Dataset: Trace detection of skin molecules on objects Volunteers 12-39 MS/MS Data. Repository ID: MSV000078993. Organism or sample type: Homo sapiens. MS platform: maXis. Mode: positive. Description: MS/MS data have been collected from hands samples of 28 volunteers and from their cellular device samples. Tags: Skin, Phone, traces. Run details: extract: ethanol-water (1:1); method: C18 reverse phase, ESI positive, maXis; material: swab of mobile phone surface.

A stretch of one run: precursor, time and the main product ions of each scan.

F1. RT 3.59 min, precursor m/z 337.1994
83.0814:34 88.0438:28 101.0594:34 113.0546:28 125.0964:25 135.0800:27 143.1061:27 146.0640:36 148.1188:28 165.0794:25 171.1019:23 175.0760:28 179.1463:33 188.0947:27 209.1575:27 215.1403:39 222.1069:27 223.0712:27 223.0920:23 277.1147:27 293.0894:27 322.1874:28 326.0977:27 332.0282:33 335.1372:26 335.1821:100 335.2239:50 337.1969:73

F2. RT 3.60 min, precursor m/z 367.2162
107.0840:22 113.0609:22 122.0985:22 156.0665:24 165.0283:23 165.0896:24 167.0680:24 171.1097:25 204.1178:23 230.7544:24 234.0284:21 238.2332:21 242.0884:23 251.0846:24 251.1199:40 269.0733:21 276.1224:23 280.1086:21 301.8763:27 307.2207:27 309.1372:22 314.1785:21 340.6641:34 347.1879:24 349.2031:41 351.1826:32 364.6848:25 365.1934:100

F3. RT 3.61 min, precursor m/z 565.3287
97.0282:65 112.9721:64 178.1123:77 245.0866:100 253.1307:68 254.0997:57 261.1407:58 263.1240:64 265.1019:65 265.1397:61 287.1651:64 296.1852:72 340.1724:58 351.1528:64 403.0223:62 411.2357:71 415.1041:72 438.2197:78 483.9864:87 524.2612:59 527.1292:75 527.2387:80 530.6506:61 535.2828:71 537.0464:84 545.2854:67 558.4357:88 559.1173:84

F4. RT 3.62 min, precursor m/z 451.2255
111.0485:27 123.0453:27 123.0850:23 155.0683:100 173.0792:92 173.8205:27 174.0890:28 193.0933:26 200.0922:32 211.0991:24 217.1086:96 218.1096:86 235.1216:24 235.1494:24 243.1169:28 249.1098:29 251.0879:24 261.1276:29 307.1511:25 316.1592:27 322.6702:28 345.1558:34 389.1844:69 431.2376:25 433.2066:83 434.2195:49 435.1997:24 451.2256:84

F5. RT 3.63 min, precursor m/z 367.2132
143.9877:25 159.0595:27 159.1147:24 162.1162:29 164.1125:37 166.0620:28 167.1015:24 175.0497:28 181.0892:27 184.1096:29 195.1220:24 200.9426:33 219.9605:30 225.8867:25 249.0972:28 251.1320:28 266.2138:24 291.0638:30 293.1323:40 294.1087:25 319.1932:27 322.1595:28 336.1245:32 338.2388:25 351.1902:29 365.0648:29 365.1909:41 367.2127:100

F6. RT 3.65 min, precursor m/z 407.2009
95.0463:22 111.0422:26 123.0762:31 155.0967:32 173.0815:87 174.0826:24 181.0464:26 193.0083:21 195.1136:23 208.0603:21 217.1037:100 231.0839:23 235.1463:23 246.1369:23 249.1066:21 265.1603:34 274.0940:23 291.1927:29 299.2047:27 329.2042:21 345.1603:24 353.3438:24 360.1987:41 387.3057:22 389.1937:42 405.1736:22 405.2220:35 407.2005:62

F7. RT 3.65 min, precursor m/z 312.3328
81.0923:56 85.1019:36 90.9730:44 93.0695:43 99.1157:55 111.0485:53 119.0850:100 127.1443:43 153.0947:43 155.0423:37 167.0244:63 167.0655:39 167.0861:43 167.1401:59 169.1971:46 176.1565:38 188.1083:42 199.1116:39 237.0898:49 245.0618:48 249.0721:43 250.1623:49 267.1458:54 272.1944:39 277.1081:40 277.1412:48 294.1150:38 310.1277:45

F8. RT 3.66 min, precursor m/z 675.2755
127.0390:28 145.1018:21 151.0426:72 169.0556:35 169.1281:25 181.0480:100 218.0506:22 219.0943:23 227.0688:23 254.0523:23 312.8582:26 313.0909:77 314.0941:35 327.0573:24 327.1665:32 331.1429:27 343.1063:29 349.2141:23 369.1946:24 373.1989:26 377.0852:21 379.2185:23 413.2669:21 426.0172:23 481.1994:27 497.1381:21 507.6975:26 669.2531:22

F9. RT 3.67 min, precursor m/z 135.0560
131.5362:32 131.6115:35 135.0562:100

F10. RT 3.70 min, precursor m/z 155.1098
85.0267:54 95.0868:61 96.1020:52 99.0801:68 101.0655:75 109.1006:100 113.0673:28 113.9620:51 119.0860:45 120.0898:46 123.0630:15 127.1152:55 137.0935:96 147.0342:33

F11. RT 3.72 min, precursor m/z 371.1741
79.0548:20 121.0658:23 122.0239:25 149.1371:21 177.0206:20 178.9733:14 181.0517:14 211.0831:19 228.1549:14 247.0894:15 253.9477:14 281.1081:17 285.1401:14 299.1187:17 303.1494:14 309.1898:21 311.1441:18 312.0919:18 317.1107:19 319.0688:15 329.2403:16 330.0816:14 335.1809:14 351.1306:15 352.1337:17 356.0216:15 369.1897:37 371.1694:100

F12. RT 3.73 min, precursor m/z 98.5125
74.9749:80 87.0019:96 88.0214:100

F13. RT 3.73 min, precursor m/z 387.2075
121.0615:63 123.0475:81 137.0669:68 164.0921:63 181.1293:78 187.0706:65 188.0947:75 229.1111:100 233.0804:85 236.9337:71 259.0722:65 262.1509:68 263.0693:81 268.0957:69 285.2039:73 293.0758:88 295.7201:68 305.0671:66 331.2061:66 335.1104:76 345.1199:66 347.3882:87 353.0934:75 357.0993:87 359.1448:65 362.0732:69 374.0061:76 385.2362:79

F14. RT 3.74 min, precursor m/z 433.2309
97.0654:27 107.0492:44 115.0423:23 123.0497:29 133.0435:27 149.0641:23 156.1212:35 158.9616:26 171.1123:28 173.0717:25 185.0673:23 187.1151:45 189.1570:24 208.0722:26 213.1335:40 240.0938:29 241.1549:26 261.1247:26 283.1823:24 307.1709:100 308.1751:37 325.1897:42 347.1435:24 349.1773:74 349.2289:29 350.1748:45 361.1758:46 433.2369:51

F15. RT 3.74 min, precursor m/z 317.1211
102.0715:46 107.0473:63 107.0901:46 109.1019:53 118.0391:52 133.1054:48 153.0947:52 156.0243:51 158.9942:48 163.1052:47 185.0381:57 189.1789:54 191.0791:48 194.0401:54 198.1783:48 201.0186:47 205.1305:52 207.0203:46 207.0661:51 211.0743:100 226.1527:47 231.0717:63 253.0389:47 253.1022:51 260.0942:48 282.2042:79 291.0501:47 315.1663:51

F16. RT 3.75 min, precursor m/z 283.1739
77.0397:14 99.0800:17 101.0594:14 107.0485:100 108.0513:12 113.1285:14 133.0595:10 139.0318:12 147.0751:11 171.1201:18 183.0721:16 190.1319:11 207.1062:12 212.0751:15 215.0889:11 225.0804:13 225.1118:27 225.2266:12 241.1951:11 243.2439:11 249.1442:12 255.1755:13 257.0245:11 263.2337:16 265.1375:17 266.1423:17 271.0799:13 275.1320:13

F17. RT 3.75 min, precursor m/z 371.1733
109.0624:86 136.0954:78 150.0125:73 161.0898:70 168.0694:67 183.0883:83 185.0497:94 193.0331:66 194.1149:92 196.1371:73 198.1251:72 208.0258:70 212.0896:81 213.0522:72 225.1610:70 227.0927:77 228.0077:100 233.1167:70 235.1371:95 290.1533:83 295.0638:78 308.1939:69 328.1549:84 336.2264:69 351.1267:73 369.1377:67 369.2218:77 369.2957:73

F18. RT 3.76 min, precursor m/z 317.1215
95.0869:84 97.0301:73 98.9771:100 99.0444:56 107.0507:87 125.0563:82 128.0247:58 131.0143:60 147.1208:58 155.0273:59 161.0216:62 176.0376:67 177.0086:67 182.9994:58 185.0388:69 187.1140:54 198.1362:71 204.9994:58 205.1418:81 216.9594:71 238.0674:66 282.2059:58 283.2157:61 291.0432:64 294.0772:52 298.2078:59 299.1529:80 315.1237:53

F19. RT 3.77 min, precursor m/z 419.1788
133.0686:40 137.0645:38 167.0671:41 173.0545:38 185.0794:49 188.1027:44 188.1245:37 190.0551:53 198.8590:41 205.0883:100 207.0631:38 217.0887:42 235.0897:40 265.1078:40 268.1281:37 287.1582:46 290.0975:46 291.1145:35 293.1981:39 297.1064:41 316.1094:39 333.1957:39 343.0981:36 344.1191:47 380.1340:35 384.1419:37 417.1776:49 417.2198:37

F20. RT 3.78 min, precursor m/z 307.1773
87.0427:66 95.0811:61 107.0490:58 115.0785:87 123.1268:78 131.0348:59 131.0553:100 135.0469:84 139.0459:66 147.0746:81 147.1208:83 171.0056:91 173.0976:67 184.9901:62 187.1085:84 189.1323:87 191.1449:81 194.1259:67 197.8480:69 201.0073:61 205.1247:70 208.1147:64 216.0699:80 254.0901:64 261.1085:64 270.2161:59 279.0611:81 288.1532:64

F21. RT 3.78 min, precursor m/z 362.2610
97.0595:33 119.0372:34 123.1224:35 152.0433:31 159.1170:46 163.1152:31 170.1225:38 173.1341:42 175.2127:32 185.1551:38 205.2016:33 208.1147:38 217.0121:33 221.0825:42 223.1304:37 227.0687:31 236.0649:42 275.1219:36 292.1095:33 300.9682:32 305.1154:40 307.1962:34 317.1138:100 326.2298:51 345.1972:42 346.1770:42 360.1908:65 360.6979:61

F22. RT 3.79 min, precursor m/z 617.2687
131.0690:72 153.0935:65 188.1081:69 194.1175:57 247.1486:74 274.0378:78 285.0928:66 309.1965:75 312.6821:62 313.1077:94 317.0859:59 324.1718:72 355.1437:79 386.8397:60 393.2886:62 399.2622:65 411.1912:59 418.1562:75 421.1708:79 451.9462:76 458.6505:60 521.2646:62 559.2675:66 562.1964:65 567.3713:69 609.1971:78 614.3271:76 615.2354:100

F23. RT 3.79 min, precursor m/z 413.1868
85.0596:79 111.0819:100 121.1007:62 122.0655:60 125.0585:62 133.1076:89 147.0918:59 167.0551:66 195.0634:75 216.1341:66 221.0647:64 241.1037:96 247.0798:97 248.1562:59 305.1848:59 320.9682:64 341.1197:75 344.2334:81 355.0912:70 359.1838:63 365.1176:78 365.9275:68 367.1534:67 371.0733:63 375.2055:59 397.1035:60 411.1767:100 411.2528:88

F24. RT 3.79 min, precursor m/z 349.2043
107.0489:50 125.0429:57 131.0803:47 135.0834:41 138.9286:49 142.9942:39 161.0821:52 164.0894:41 166.0926:40 186.1088:52 188.0399:42 189.1186:49 189.1460:39 233.1135:51 237.1691:57 244.1409:58 263.1271:41 267.1747:41 268.2094:51 271.1485:42 277.1211:39 291.1348:58 315.0884:54 315.1827:43 331.1924:100 338.6701:62 347.1432:47 347.1788:48

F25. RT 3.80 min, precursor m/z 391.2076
111.0463:12 129.0565:15 173.0818:100 174.0852:36 187.1030:15 201.1097:14 209.1170:16 243.1259:13 245.1373:21 250.9490:13 271.1321:13 287.1649:14 301.1579:14 304.1852:13 319.1324:19 329.1750:14 333.1630:21 349.0614:15 361.2445:17 367.0276:13 373.1936:14 373.2523:17 374.1980:17 389.1077:14 389.1469:13 389.1886:38 389.2482:22 391.2105:51

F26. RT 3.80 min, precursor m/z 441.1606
125.0963:36 143.1274:37 145.0945:27 146.1047:42 147.1739:31 161.0493:32 178.0936:27 191.0653:43 200.9818:27 219.0882:39 232.1338:40 242.0790:31 267.0870:32 285.2137:29 291.8104:40 303.1802:31 323.1379:30 329.1461:34 351.1712:35 364.0658:31 365.9503:28 384.7617:37 393.0994:44 409.2337:38 413.1250:56 439.1844:66 439.2318:40 439.2709:100

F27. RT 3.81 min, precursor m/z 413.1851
81.0314:6 85.0762:6 86.0898:6 93.0695:6 109.0645:7 121.0986:6 144.0902:7 161.0520:6 163.0747:6 169.0557:6 179.1063:6 180.0390:6 200.0865:7 214.1392:7 217.1998:6 241.0958:7 241.1210:6 242.1039:11 243.1027:7 245.1408:12 298.1530:6 305.0843:8 319.1685:6 370.0897:7 375.2184:6 398.0951:8 411.1975:9 413.1808:100

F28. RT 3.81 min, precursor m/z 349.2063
89.0524:46 101.0594:46 109.0998:47 111.0422:51 129.0530:81 135.0997:52 141.0604:53 144.0831:58 161.1403:51 168.1081:58 171.0421:48 191.0874:54 197.1354:56 199.1453:48 201.1078:100 232.1310:53 251.1382:50 253.1307:54 257.1169:50 263.0563:52 267.1703:60 295.8021:53 304.6989:61 322.1041:53 329.1638:48 330.1609:47 331.1974:87 333.2018:69

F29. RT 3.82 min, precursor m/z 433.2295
107.0468:82 124.0798:57 131.0460:53 145.1041:46 155.0734:50 166.0902:48 168.1364:43 179.0717:47 191.0599:51 191.7780:59 224.1059:46 235.1175:55 245.1325:52 248.0875:42 257.0659:62 292.1334:48 297.1306:43 307.1783:54 307.2184:43 317.1167:53 337.1022:47 349.1765:100 355.1290:44 361.1808:54 387.1373:47 410.1034:43 431.2285:81 433.2285:70

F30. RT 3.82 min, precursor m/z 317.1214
89.0636:45 107.0497:43 107.0696:34 119.0872:38 127.0703:38 134.0615:33 149.0666:45 151.0641:36 155.0843:30 171.1019:38 182.9941:35 200.1090:30 205.1704:43 207.0489:35 225.1699:36 230.9025:33 249.0312:100 251.0941:38 252.0656:32 252.1445:37 256.2185:30 260.1038:40 265.1958:38 273.2287:41 292.0349:31 305.1260:30 315.1301:36 317.1175:34

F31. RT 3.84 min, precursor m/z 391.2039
101.0555:11 113.9656:8 125.0964:8 129.0711:7 153.1022:7 155.0710:24 159.0871:8 163.8197:8 173.0821:43 189.0997:7 197.0742:7 205.1250:8 211.1612:7 236.0988:7 236.1691:7 245.1406:15 255.0931:7 275.1421:7 275.1883:8 279.2209:8 285.0664:7 301.1377:7 366.1601:7 371.1222:7 374.2159:8 389.2040:15 389.2499:100 391.2056:14

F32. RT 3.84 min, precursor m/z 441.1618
147.0438:35 151.0789:33 167.0270:41 174.0750:41 186.0196:35 188.0484:35 189.0451:35 197.0379:35 213.0872:35 229.0781:38 257.0629:33 264.1414:37 266.2074:41 274.1073:34 300.2136:34 310.1208:39 339.1282:53 342.2077:35 360.1196:35 385.1174:47 387.1337:46 395.2043:37 422.2210:34 433.7025:44 438.2172:37 439.2387:42 439.2489:70 441.1619:100

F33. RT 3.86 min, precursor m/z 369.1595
99.0524:60 99.0801:62 117.0668:62 117.0930:100 125.0920:52 146.8365:72 184.1069:59 185.1337:53 200.0978:67 229.0509:58 235.1799:53 238.9091:58 241.0717:55 249.1067:50 267.1662:60 268.1641:53 273.0675:52 293.1779:55 310.1698:51 313.1676:51 325.1576:69 327.0286:52 327.2084:50 332.1986:52 351.2462:56 361.1958:58 367.2020:57 367.2538:51

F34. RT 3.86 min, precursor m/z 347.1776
89.0599:13 91.8953:12 100.0743:16 101.0579:34 111.0439:33 115.0744:13 129.0542:35 143.1085:16 147.0610:13 175.0787:14 183.0938:12 183.1260:21 199.1341:12 201.1110:100 202.1158:13 219.1281:24 232.7374:14 235.1006:13 253.1656:14 265.0729:13 267.1790:14 275.1552:13 292.2117:17 299.8242:13 301.0927:18 329.1639:29 330.1642:13 331.1700:12

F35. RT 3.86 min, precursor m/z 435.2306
126.9113:31 129.0520:42 131.0646:27 147.0645:26 155.0694:50 156.0716:26 167.0656:27 173.0819:90 174.0823:44 185.0228:30 205.0879:26 208.9678:27 211.1004:32 217.1109:35 227.1258:43 235.1092:27 283.1356:24 289.1738:28 307.1458:24 307.1821:46 327.1472:27 333.2324:27 345.1611:30 412.7133:28 417.2059:51 419.2229:25 433.2250:37 435.2307:100

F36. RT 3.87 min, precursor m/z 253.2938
85.0986:85 113.1307:64 114.1355:76 140.9660:85 141.1621:95 149.0982:58 155.1810:63 162.1061:54 167.0321:73 170.9511:90 195.1053:61 199.1398:29 201.0554:25 201.1626:80 209.0166:76 211.0773:100 212.0782:69 213.9298:64 218.1035:76 225.0686:88 225.0925:66 230.9298:54 234.1168:95 238.1719:54 243.0921:76

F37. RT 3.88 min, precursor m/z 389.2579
93.0137:16 111.0436:26 127.0783:18 137.0598:13 140.1195:13 155.0729:19 173.0813:100 174.0793:18 175.0679:14 181.0542:12 186.1413:13 191.0845:23 199.1311:13 206.1141:13 226.1675:13 227.1315:22 239.1854:15 245.1398:12 246.1460:12 295.2241:13 345.0788:14 371.7592:13 373.1835:97 373.9326:17 374.1889:32 385.1110:12 387.1969:13 387.2327:44

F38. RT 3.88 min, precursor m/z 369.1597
114.0738:42 117.0925:54 129.0618:43 144.1092:47 157.1066:43 165.0307:62 165.0920:44 167.0396:46 173.0765:50 175.1424:45 182.0536:41 191.0130:41 196.1425:59 205.1588:43 209.1371:53 233.2045:45 235.0790:44 241.1018:49 242.1223:47 245.0708:44 298.9017:48 311.2384:49 333.2464:42 361.2293:48 367.1076:67 367.1724:100 367.2195:48 367.2808:69

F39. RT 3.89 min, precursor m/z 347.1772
85.0834:13 102.0553:13 109.0955:14 111.0406:20 115.0763:16 121.0657:15 129.0523:35 149.0713:13 163.1101:13 183.1037:35 201.1132:100 202.1167:15 217.9886:14 223.1155:16 229.8730:14 231.0655:12 233.1924:12 243.1507:13 252.1601:14 267.1974:16 301.1027:15 303.1940:17 304.2996:15 310.9964:18 324.1181:14 328.2267:16 330.1520:12 345.1950:14

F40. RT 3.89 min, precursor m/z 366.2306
99.0404:69 111.0400:73 117.0860:70 121.1007:75 129.0709:86 133.0892:70 135.0764:78 167.1450:81 171.0991:70 182.0885:78 187.1084:100 201.1171:84 213.1087:77 215.0771:97 231.0534:70 255.1721:72 283.6910:72 285.1843:100 293.2252:81 297.1749:73 318.0498:84 321.1997:84 329.1732:80 330.1498:72 332.2218:97 347.1506:84 347.1816:81 357.1252:78

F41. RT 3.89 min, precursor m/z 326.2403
93.0699:35 109.1015:60 112.0418:27 135.0487:26 147.1425:27 149.1341:29 151.0371:27 165.1278:33 169.0659:26 169.0917:32 186.1169:26 205.1958:28 209.0882:26 211.1493:31 213.1682:27 215.1792:31 221.0883:27 223.1214:26 233.1560:26 234.1926:26 240.1554:100 254.1788:27 262.1055:26 285.2741:42 299.9995:26 308.2206:73 313.2097:26 324.2150:35

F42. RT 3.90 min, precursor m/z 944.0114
213.0898:72 225.0981:79 239.1178:90 268.1182:71 313.0971:79 335.1259:95 370.1384:88 391.2248:88 414.0308:81 415.1403:71 417.0996:83 452.1068:74 511.2519:72 525.5912:71 537.2073:71 582.2558:79 628.2054:85 637.2343:74 667.3656:79 714.9333:100 789.1037:81 793.0749:86 809.3705:79 823.1993:71 869.0842:67 889.1724:93 927.4315:88 940.7844:85

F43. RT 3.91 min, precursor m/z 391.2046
87.0650:7 98.9989:8 111.0673:12 123.1115:6 129.0529:9 129.0777:8 135.0789:6 144.0735:6 155.0693:13 173.0802:40 175.0759:7 201.1137:10 229.1562:7 245.1428:19 249.1034:7 278.1584:6 316.9127:6 329.1644:6 348.1780:6 355.2864:6 371.1234:7 373.1834:23 374.1919:11 380.1652:6 389.1483:6 389.1969:11 389.2506:100 391.2064:16

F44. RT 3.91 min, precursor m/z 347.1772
101.0595:44 111.0430:51 121.1008:23 125.0564:18 129.0536:64 130.0555:19 145.0634:17 147.0727:27 201.1133:100 203.0226:18 213.1625:19 214.0868:22 215.0714:18 217.0826:20 230.1507:25 236.1628:21 252.1224:27 255.8176:21 260.9384:19 285.2206:25 286.2055:18 293.2084:20 298.0946:28 311.1520:48 315.6996:22 325.1288:19 327.1183:20 327.1666:18

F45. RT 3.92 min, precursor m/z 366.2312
95.0463:48 116.0662:65 117.0929:100 123.0409:60 135.1182:71 145.0874:54 167.1076:62 175.0853:56 175.1404:61 179.1010:61 190.1265:54 203.0680:52 265.1408:64 266.1293:67 274.2026:85 281.1747:54 283.1723:61 291.1553:54 293.1404:52 303.1215:50 318.0394:56 321.1751:73 321.9346:51 339.0950:60 339.1206:62 347.1805:63 347.2196:51 364.1837:51

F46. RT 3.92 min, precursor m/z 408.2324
117.0969:91 121.1074:76 123.1335:100 166.1696:79 167.0603:64 181.0864:94 184.0960:66 194.0816:66 199.1565:94 202.0886:67 203.0963:84 206.0629:66 249.1034:87 267.0092:81 271.1028:76 283.1476:72 296.1168:76 317.1499:70 352.0963:69 372.1277:73 373.1719:76 381.1196:75 384.2395:90 388.2275:70 392.3036:76 394.0978:72 397.1117:81 405.7336:79

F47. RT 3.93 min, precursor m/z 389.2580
111.0423:35 115.0424:23 129.0525:38 131.0532:19 146.0905:21 149.1299:21 155.0473:20 163.0926:24 173.0844:45 174.0825:21 183.0723:19 188.1030:21 197.0882:22 213.1482:24 249.0848:19 263.0936:26 271.2014:19 277.2142:32 278.2117:19 282.9183:19 291.1963:21 295.1119:26 304.1024:26 307.9639:21 319.7265:19 329.2488:28 331.2498:21 373.1850:100

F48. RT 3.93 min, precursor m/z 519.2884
141.0606:51 141.0913:57 183.0669:51 216.1286:53 217.1677:52 225.0806:53 232.1221:61 239.1213:47 247.9907:47 285.1873:49 287.1755:54 298.1635:66 339.8978:52 381.0656:55 400.1534:50 419.0276:55 453.4787:47 459.1199:50 474.5703:57 475.3027:49 496.9212:59 498.3985:48 498.9960:59 501.0791:49 503.9276:58 517.1899:67 517.2501:55 517.2771:100

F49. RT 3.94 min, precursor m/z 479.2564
80.0535:43 103.0745:31 111.0425:32 133.0826:38 171.1073:31 173.0795:85 173.1135:38 199.1195:38 203.1050:36 217.1073:56 234.0256:33 245.1344:100 249.1162:38 261.1359:81 313.0836:35 357.1220:37 373.1830:38 374.1858:31 389.1840:57 433.1024:40 444.3275:34 459.3415:36 461.2430:41 463.2624:41 468.7486:32 470.1704:34 477.1927:31 477.2576:57

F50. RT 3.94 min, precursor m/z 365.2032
102.0997:60 117.0992:49 137.0949:87 147.1017:53 167.0684:54 173.1265:49 175.1314:62 183.1073:47 192.0151:69 208.0977:49 237.1420:55 249.1193:60 252.1069:53 281.0016:60 281.2183:54 301.1826:50 305.1923:53 305.2166:62 307.2001:49 309.1761:49 309.2145:64 324.0793:50 334.1661:72 341.1858:49 346.2155:58 347.2253:55 354.2492:59 363.1801:100

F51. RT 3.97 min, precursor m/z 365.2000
97.1007:43 99.0227:50 99.0959:44 157.0595:60 163.0773:53 165.1408:47 192.9807:53 193.0222:50 194.1178:50 197.0407:44 207.1349:41 210.0691:53 213.0868:47 238.1290:46 253.0676:54 265.1053:45 268.1935:41 269.1877:50 327.2228:43 330.1720:48 331.2244:44 333.1707:48 339.1502:56 345.1237:48 347.1830:100 347.2216:51 349.1978:44 350.2072:42
